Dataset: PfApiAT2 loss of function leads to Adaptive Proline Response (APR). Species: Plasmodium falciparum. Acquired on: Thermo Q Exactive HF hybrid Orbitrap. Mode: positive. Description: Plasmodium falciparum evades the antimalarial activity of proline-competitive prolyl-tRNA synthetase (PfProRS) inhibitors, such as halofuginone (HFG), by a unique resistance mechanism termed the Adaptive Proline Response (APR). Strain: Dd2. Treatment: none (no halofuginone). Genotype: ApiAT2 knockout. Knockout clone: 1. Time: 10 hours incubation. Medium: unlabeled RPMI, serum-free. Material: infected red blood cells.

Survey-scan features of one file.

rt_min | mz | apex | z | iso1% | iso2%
10.95 | 214.079 | 3.8e5 | - | - | -
10.97 | 642.392 | 2.8e5 | - | - | -
10.98 | 141.958 | 5.0e5 | - | - | -
10.99 | 293.189 | 2.9e6 | 1 | 7 | -
10.99 | 146.159 | 9.3e5 | - | - | -
10.99 | 186.214 | 5.5e5 | - | - | -
11.00 | 186.213 | 5.5e5 | - | - | -
11.00 | 350.720 | 5.3e5 | 2 | 37 | -
11.00 | 102.128 | 2.0e6 | - | - | -
11.00 | 293.691 | 8.5e5 | - | - | -
11.00 | 123.594 | 7.1e5 | - | - | -
11.00 | 148.171 | 3.1e5 | - | - | -
11.01 | 187.218 | 2.6e5 | - | - | -
11.02 | 72.081 | 2.5e6 | - | - | -
11.05 | 112.112 | 2.2e6 | - | - | -
11.05 | 216.096 | 2.7e5 | - | - | -
11.05 | 146.160 | 6.0e5 | - | - | -
11.06 | 72.081 | 2.7e6 | - | - | -
11.07 | 112.112 | 1.8e6 | - | - | -
11.08 | 102.128 | 1.9e6 | - | - | -
11.09 | 72.081 | 2.3e6 | - | - | -
11.09 | 300.197 | 5.6e5 | 2 | 38 | -
11.09 | 480.261 | 2.9e5 | 2 | 46 | -
11.11 | 72.081 | 2.1e6 | - | - | -
11.11 | 112.112 | 1.8e6 | - | - | -
11.12 | 186.214 | 3.9e5 | - | - | -
11.12 | 205.155 | 3.1e5 | - | - | -
11.12 | 184.063 | 1.4e6 | - | - | -
11.14 | 214.100 | 3.7e5 | - | - | -
11.15 | 86.096 | 2.8e5 | - | - | -
11.15 | 184.064 | 2.2e6 | - | - | -
11.15 | 185.070 | 1.1e6 | - | - | -
11.16 | 222.029 | 9.4e5 | - | - | -
11.16 | 245.233 | 2.9e5 | - | - | -
11.16 | 184.060 | 5.4e5 | - | - | -
11.16 | 72.081 | 1.6e6 | - | - | -
11.17 | 104.107 | 1.4e6 | - | - | -
11.17 | 184.066 | 2.3e6 | - | - | -
11.17 | 184.082 | 2.2e6 | - | - | -
11.17 | 118.065 | 8.3e5 | 1 | 11 | -
11.17 | 146.981 | 6.3e5 | - | - | -
11.17 | 141.958 | 5.6e5 | - | - | -
11.17 | 390.124 | 3.6e5 | - | - | -
11.18 | 184.985 | 3.1e5 | - | - | -
11.18 | 228.037 | 4.8e5 | - | - | -
11.19 | 207.058 | 6.0e5 | - | - | -
11.19 | 294.579 | 3.7e5 | - | - | -
11.19 | 368.142 | 1.8e6 | 1 | 21 | -
11.19 | 485.279 | 3.0e5 | - | - | -
11.20 | 146.159 | 4.2e5 | - | - | -
11.20 | 203.046 | 4.3e5 | - | - | -
11.20 | 389.120 | 3.3e6 | - | - | -
11.20 | 484.276 | 1.4e6 | - | - | -
11.20 | 550.205 | 1.4e6 | 1 | 20 | -
11.20 | 329.230 | 1.3e6 | 1 | 17 | -
11.20 | 572.186 | 9.7e5 | 1 | 22 | -
11.20 | 125.000 | 7.9e5 | - | - | -
11.20 | 268.025 | 4.9e5 | - | - | -
11.20 | 183.791 | 3.2e5 | - | - | -
11.21 | 184.359 | 2.6e5 | - | - | -
11.23 | 184.065 | 2.1e6 | - | - | -
11.23 | 146.160 | 3.4e5 | - | - | -
11.23 | 436.744 | 2.9e5 | - | - | -
11.24 | 184.089 | 3.2e5 | - | - | -
11.24 | 286.036 | 3.2e5 | - | - | -
11.24 | 86.096 | 2.7e5 | - | - | -
11.24 | 102.128 | 1.8e6 | - | - | -
11.24 | 72.081 | 1.6e6 | - | - | -
11.24 | 184.042 | 2.9e5 | - | - | -
11.25 | 184.087 | 4.5e5 | - | - | -
11.27 | 214.079 | 3.9e5 | - | - | -
11.27 | 86.096 | 2.8e5 | - | - | -
11.28 | 186.212 | 4.4e5 | - | - | -
11.28 | 146.159 | 4.1e5 | - | - | -
11.28 | 298.187 | 2.9e5 | - | - | -
11.29 | 212.052 | 3.2e5 | - | - | -
11.29 | 72.081 | 1.5e6 | - | - | -
11.32 | 86.096 | 2.6e5 | - | - | -
11.32 | 72.081 | 1.6e6 | 1 | 7 | -
11.32 | 184.065 | 1.5e6 | - | - | -
11.34 | 184.065 | 1.4e6 | - | - | -
11.35 | 75.093 | 2.9e5 | - | - | -
11.35 | 112.112 | 1.4e6 | - | - | -
11.36 | 125.986 | 1.1e6 | - | - | -
11.36 | 186.213 | 5.5e5 | - | - | -
11.38 | 184.066 | 1.4e6 | - | - | -
11.38 | 146.160 | 5.6e5 | - | - | -
11.38 | 146.159 | 4.8e5 | - | - | -
11.38 | 72.081 | 2.1e6 | - | - | -
11.38 | 129.102 | 9.8e5 | 1 | 9 | -
11.40 | 214.098 | 3.5e5 | - | - | -
11.41 | 184.066 | 9.0e5 | - | - | -
11.44 | 146.159 | 3.7e5 | - | - | -
11.45 | 84.960 | 5.2e5 | - | - | -
11.46 | 130.086 | 1.3e6 | - | - | -
11.46 | 161.165 | 5.2e5 | 1 | 15 | -
11.46 | 143.154 | 2.8e5 | - | - | -
11.46 | 190.156 | 4.0e5 | - | - | -
11.48 | 146.159 | 3.7e5 | - | - | -
11.48 | 75.100 | 9.9e5 | - | - | -
11.49 | 112.112 | 1.3e6 | - | - | -
11.50 | 184.066 | 4.8e5 | - | - | -
11.50 | 124.087 | 4.3e5 | - | - | -
11.50 | 214.647 | 6.2e5 | - | - | -
11.50 | 184.065 | 5.5e5 | - | - | -
11.50 | 186.214 | 4.9e5 | - | - | -
11.52 | 72.081 | 1.6e6 | - | - | -
11.53 | 102.128 | 1.8e6 | - | - | -
11.53 | 186.213 | 5.1e5 | - | - | -
11.53 | 146.159 | 4.2e5 | - | - | -
11.56 | 72.081 | 1.5e6 | - | - | -
11.57 | 124.087 | 5.0e5 | - | - | -
11.57 | 102.128 | 1.8e6 | - | - | -
11.57 | 187.218 | 2.6e5 | - | - | -
11.59 | 634.347 | 2.8e5 | - | - | -
11.60 | 112.112 | 1.3e6 | - | - | -
11.60 | 72.081 | 1.5e6 | - | - | -
11.61 | 146.159 | 4.7e5 | - | - | -
11.61 | 214.079 | 4.1e5 | - | - | -
11.62 | 252.162 | 1.4e6 | 2 | 28 | -
11.64 | 124.087 | 4.3e5 | - | - | -
11.64 | 102.128 | 1.9e6 | - | - | -
11.64 | 186.214 | 6.9e5 | - | - | -
11.65 | 112.112 | 1.5e6 | - | - | -
11.65 | 125.986 | 1.1e6 | 1 | 5 | -
11.65 | 186.213 | 6.3e5 | - | - | -
11.65 | 124.087 | 4.6e5 | - | - | -
11.65 | 187.219 | 3.0e5 | - | - | -
11.69 | 112.112 | 1.2e6 | - | - | -
11.70 | 489.114 | 7.2e5 | - | - | -
11.74 | 72.081 | 1.6e6 | - | - | -
11.74 | 102.128 | 1.6e6 | - | - | -
11.74 | 118.086 | 1.3e6 | - | - | -
11.75 | 102.128 | 1.8e6 | - | - | -
11.75 | 112.112 | 1.2e6 | - | - | -
11.75 | 186.213 | 6.2e5 | - | - | -
11.76 | 118.086 | 1.2e6 | - | - | -
11.77 | 75.100 | 9.2e5 | - | - | -
11.77 | 102.128 | 1.9e6 | - | - | -
11.81 | 102.128 | 1.7e6 | - | - | -
11.81 | 187.219 | 2.8e5 | 1 | 19 | -
11.81 | 72.081 | 1.4e6 | - | - | -
11.81 | 112.112 | 1.2e6 | - | - | -
11.81 | 124.087 | 4.9e5 | - | - | -
11.82 | 146.160 | 3.6e5 | - | - | -
11.82 | 186.213 | 6.3e5 | - | - | -
11.82 | 187.218 | 2.7e5 | - | - | -
11.85 | 163.133 | 2.0e6 | - | - | -
11.85 | 72.081 | 1.5e6 | 1 | 7 | -
11.85 | 118.086 | 1.3e6 | - | - | -
11.87 | 118.086 | 1.3e6 | - | - | -
11.90 | 124.087 | 4.0e5 | - | - | -
11.90 | 102.128 | 1.9e6 | - | - | -
11.90 | 186.214 | 5.5e5 | - | - | -
11.90 | 146.160 | 3.9e5 | - | - | -
11.90 | 187.218 | 2.7e5 | - | - | -
11.92 | 74.098 | 5.1e5 | - | - | -
11.92 | 124.087 | 3.8e5 | - | - | -
11.93 | 75.100 | 1.1e6 | - | - | -
11.93 | 146.159 | 5.0e5 | - | - | -
11.93 | 144.982 | 3.2e5 | - | - | -
11.93 | 187.218 | 2.6e5 | - | - | -
11.94 | 112.112 | 1.1e6 | - | - | -
11.94 | 186.213 | 6.1e5 | - | - | -
11.94 | 203.219 | 2.5e5 | - | - | -
11.94 | 72.081 | 1.3e6 | - | - | -
11.97 | 185.630 | 1.5e6 | - | - | -
11.97 | 186.213 | 6.0e5 | - | - | -
11.97 | 124.087 | 4.4e5 | - | - | -
11.99 | 102.128 | 1.7e6 | - | - | -
11.99 | 186.213 | 6.0e5 | - | - | -
11.99 | 186.214 | 4.6e5 | - | - | -
11.99 | 112.112 | 1.1e6 | - | - | -
12.02 | 794.115 | 2.8e5 | - | - | -
12.03 | 473.119 | 1.7e6 | 1 | 15 | 4
12.03 | 118.086 | 1.4e6 | - | - | -
12.03 | 112.112 | 1.1e6 | - | - | -
12.03 | 75.100 | 9.9e5 | - | - | -
12.04 | 112.051 | 3.6e5 | - | - | -
12.05 | 75.100 | 1.0e6 | - | - | -
12.05 | 186.213 | 5.3e5 | - | - | -
12.05 | 344.065 | 3.8e5 | 1 | 17 | -
12.07 | 72.081 | 1.3e6 | - | - | -
12.07 | 75.100 | 1.1e6 | - | - | -
12.09 | 75.100 | 1.0e6 | - | - | -
12.09 | 72.081 | 1.1e6 | - | - | -
12.10 | 102.128 | 1.8e6 | - | - | -
12.10 | 112.112 | 9.6e5 | - | - | -
12.10 | 124.087 | 3.4e5 | - | - | -
12.11 | 146.159 | 3.2e5 | - | - | -
12.12 | 187.218 | 2.7e5 | - | - | -
12.14 | 118.086 | 1.3e6 | - | - | -
12.14 | 118.065 | 7.1e5 | - | - | -
12.14 | 186.213 | 6.0e5 | - | - | -
12.14 | 146.159 | 3.5e5 | - | - | -
12.15 | 72.081 | 1.4e6 | - | - | -
12.15 | 112.112 | 1.0e6 | - | - | -
12.19 | 72.081 | 1.2e6 | - | - | -
12.20 | 102.128 | 1.8e6 | - | - | -
12.21 | 72.081 | 1.5e6 | - | - | -
